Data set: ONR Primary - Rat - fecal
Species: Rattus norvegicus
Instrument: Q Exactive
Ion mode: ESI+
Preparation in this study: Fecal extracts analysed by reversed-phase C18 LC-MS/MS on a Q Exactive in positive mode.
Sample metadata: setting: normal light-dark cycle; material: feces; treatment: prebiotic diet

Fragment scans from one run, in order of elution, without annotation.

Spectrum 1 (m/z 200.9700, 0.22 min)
200.973 23
191.990 11
190.989 100
190.955 3
184.046 2
182.962 2
172.978 11
163.995 3
162.994 23
153.010 9
150.007 1
144.984 3
143.031 3
142.123 1
136.000 2
134.999 22
134.964 1
129.102 5
120.981 1
116.988 4
102.970 7
86.956 1
85.963 2
84.960 47
84.081 4
72.081 4
70.066 3
56.965 1

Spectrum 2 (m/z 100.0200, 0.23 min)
95.019 7
83.014 4
82.014 100
78.009 3
77.009 45
59.999 4
58.998 63
58.954 3
56.965 8

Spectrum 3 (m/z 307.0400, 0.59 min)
307.041 8
289.011 1
288.027 3
208.042 28
207.039 100
206.054 9
205.042 15
204.057 1
189.028 3
179.044 3
171.076 1
170.073 8
169.065 3
152.062 1
140.008 1

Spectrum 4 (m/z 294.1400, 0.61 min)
227.909 49
217.835 54
202.098 56
148.087 73
123.079 82
122.072 62
120.081 83
84.081 100
84.045 65
83.094 46
69.896 45
56.953 45

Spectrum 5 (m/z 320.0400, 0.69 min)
320.036 30
284.999 6
257.005 4
221.037 5
205.042 3
204.058 4
204.030 4
203.026 100
189.087 4
175.031 15
168.057 13
143.082 4
128.053 3
116.071 12
98.060 4
91.058 3

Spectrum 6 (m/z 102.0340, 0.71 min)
102.037 1
97.008 9
88.023 1
84.960 100
84.081 2
84.045 4
79.018 4
78.998 1
74.061 4
71.952 18
61.040 1
60.958 2
60.045 6
57.070 1
56.965 23
56.050 1
55.055 2
53.039 4

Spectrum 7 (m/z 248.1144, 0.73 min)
248.114 100
230.104 11
224.927 3
215.082 3
210.922 9
192.911 12
174.900 3
84.960 13

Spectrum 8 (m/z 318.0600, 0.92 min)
318.056 59
288.019 6
218.073 25
205.042 100
177.049 7
166.189 7
98.060 7

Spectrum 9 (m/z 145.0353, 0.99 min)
128.019 1
126.956 2
122.019 68
121.966 10
120.981 5
118.065 5
117.070 2
104.009 1
102.970 17
98.060 3
97.008 6
86.097 2
85.963 2
84.960 100
72.081 1
71.952 2
62.930 2
56.965 2

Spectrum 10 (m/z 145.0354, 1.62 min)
126.956 1
122.019 60
121.966 13
120.981 5
120.024 1
103.956 1
102.970 14
97.008 5
85.963 2
84.960 100
71.952 2
62.930 1
56.966 1

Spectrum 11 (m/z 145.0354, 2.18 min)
122.019 92
121.966 20
120.981 2
117.070 2
104.009 2
103.956 2
102.971 16
100.112 1
97.008 7
86.097 1
85.029 1
84.960 100
78.998 1
71.952 2
62.930 2
56.965 2

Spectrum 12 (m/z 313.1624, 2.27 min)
273.924 14
266.912 58
248.900 100
230.891 13
192.911 46
174.900 18
96.079 11
86.097 12
84.960 22

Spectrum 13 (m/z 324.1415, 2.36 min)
324.142 100
301.052 7
226.125 6
193.108 46
149.984 5
131.053 75
91.054 5
83.049 7
70.880 4

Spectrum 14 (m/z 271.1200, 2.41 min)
271.117 100
266.035 5
248.899 6
248.025 10
222.044 5
194.064 30
192.911 6
174.900 8
86.097 4
84.960 8

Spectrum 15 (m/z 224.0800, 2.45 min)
208.061 5
207.058 100
206.074 12
189.047 10
180.066 3
179.062 60
171.105 1
165.047 1
165.011 4
163.031 9
154.078 3
153.070 3
151.031 3
143.085 1
141.010 3
138.995 3
126.019 2
125.015 86
95.049 1
67.055 8

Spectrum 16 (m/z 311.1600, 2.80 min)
311.156 100
306.118 3
293.191 3
252.978 2
233.116 3
226.083 2
225.110 34
183.116 2
138.143 2
109.038 4
87.080 2
75.052 2

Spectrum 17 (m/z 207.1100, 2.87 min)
189.090 1
165.103 38
162.008 2
161.097 5
149.060 4
147.116 1
147.081 6
143.997 29
125.987 19
120.981 4
102.971 12
84.960 100

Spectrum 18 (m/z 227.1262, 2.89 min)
227.126 100
205.769 6
194.117 13
163.112 7
157.953 5
135.117 7
124.870 5
121.101 7
90.977 13
86.097 10

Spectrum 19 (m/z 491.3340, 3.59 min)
491.339 100
456.236 7
385.371 8
186.904 8
95.086 8
59.045 5
57.943 5

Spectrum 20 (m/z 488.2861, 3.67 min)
488.287 22
447.270 2
345.147 2
197.112 2
196.108 100
184.108 7
180.102 2
178.098 26
168.103 1
110.072 9
95.085 1

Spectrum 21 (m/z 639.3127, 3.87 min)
639.313 10
515.233 7
514.230 41
483.879 2
470.239 16
392.358 2
390.151 4
389.147 45
346.159 8
345.156 100
337.151 8
225.070 3
224.066 73
212.066 62
199.101 2
145.948 2
115.030 1

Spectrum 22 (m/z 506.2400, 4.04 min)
483.227 100
465.217 29
419.211 6
401.201 10
354.754 4
248.174 5
243.877 4
180.102 7
171.092 26
147.116 5
130.133 4
109.030 4

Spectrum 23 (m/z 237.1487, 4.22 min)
237.146 61
219.139 9
191.144 11
181.086 9
177.128 100
151.112 7
135.117 6
135.081 7
131.085 6
121.065 12
109.101 8
109.065 5
107.049 11
99.080 6
95.086 24
93.070 8
87.090 5
81.070 6
71.086 4
69.070 5
64.052 4

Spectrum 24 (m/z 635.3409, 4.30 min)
516.129 6
332.167 8
331.163 100
327.170 10
269.305 5
206.079 19
204.063 9
202.084 34
193.990 5
148.073 20
140.068 5
86.084 4

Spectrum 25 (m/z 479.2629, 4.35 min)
479.259 30
330.667 4
327.167 26
315.167 17
262.748 4
202.084 100
167.990 4
148.074 29
81.070 6
75.027 5

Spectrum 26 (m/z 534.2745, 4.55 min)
534.276 8
511.258 75
493.246 8
465.253 90
447.242 100
429.232 26
411.222 12
362.236 11
270.316 7
229.965 6
196.228 6
81.947 6
78.083 6
75.979 5

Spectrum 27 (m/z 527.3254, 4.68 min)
527.332 82
461.563 4
402.240 22
397.667 3
388.224 14
384.229 21
370.212 8
343.220 8
342.218 100
328.204 7
217.133 6
211.054 4
150.092 5
145.101 5
131.850 3
59.946 3

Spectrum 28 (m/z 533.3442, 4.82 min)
533.339 100
515.339 6
512.381 7
465.253 11
447.243 7
370.901 7
257.006 6
78.961 6
78.957 6
62.906 5

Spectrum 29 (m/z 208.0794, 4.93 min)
208.080 25
167.013 2
162.008 3
149.060 2
143.997 30
125.986 19
120.981 5
102.970 15
84.960 100

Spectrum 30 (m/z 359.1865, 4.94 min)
359.181 100
341.249 10
341.173 9
231.087 6
182.153 6
175.113 6
161.133 6
143.050 7
105.070 5
85.065 5
80.100 6
70.095 5

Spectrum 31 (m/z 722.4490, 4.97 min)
698.394 3
430.270 37
426.796 3
386.440 3
305.186 26
287.177 3
245.166 3
180.102 100
168.103 10
166.087 4
75.055 2
57.070 2

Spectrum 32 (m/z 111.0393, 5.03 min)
98.008 7
97.010 24
96.009 8
89.002 4
88.004 47
87.004 100
79.018 5
77.999 7
71.075 3
69.071 4
67.055 4
55.055 8

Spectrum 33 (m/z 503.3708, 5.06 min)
503.369 100
448.686 6
396.196 6
306.827 5
159.118 6
121.101 7
107.086 5
95.086 6

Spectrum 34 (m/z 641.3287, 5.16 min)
641.325 2
349.151 11
338.154 5
337.150 63
315.168 18
225.070 4
224.066 100
213.070 1
212.066 38
202.084 2
148.074 1

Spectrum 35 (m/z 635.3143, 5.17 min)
635.313 2
515.716 1
510.228 12
463.324 1
462.322 4
456.216 9
450.777 1
444.314 1
385.142 8
372.159 2
368.157 2
367.155 27
361.143 2
350.147 8
349.144 100
344.146 1
343.142 7
332.140 1
331.136 20
305.158 1
254.071 5
242.071 5
224.060 23
206.049 3
180.102 8
164.048 4

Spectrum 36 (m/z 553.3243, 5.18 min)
553.329 7
293.186 68
285.964 5
275.176 7
271.929 5
261.149 69
243.139 4
201.129 5
180.102 15
168.102 100
150.091 6
120.076 3
108.081 8
91.909 4
60.917 3

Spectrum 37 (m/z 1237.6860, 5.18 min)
1025.701 6
981.270 8
641.961 6
460.396 6
337.150 58
327.170 11
322.828 5
315.168 100
224.067 82
218.867 5
212.066 11
202.084 75
148.073 7
145.984 5

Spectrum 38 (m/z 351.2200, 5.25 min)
334.286 100
315.196 90
264.962 48
222.761 49
142.883 51
142.098 62
125.071 51
99.914 56

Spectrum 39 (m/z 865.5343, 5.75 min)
474.245 3
473.241 38
438.266 2
437.264 17
415.284 1
80.948 100

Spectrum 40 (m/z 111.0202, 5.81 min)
100.011 3
98.007 3
97.010 24
96.010 5
89.002 4
88.004 42
87.004 100
79.000 3
77.999 12
56.965 5
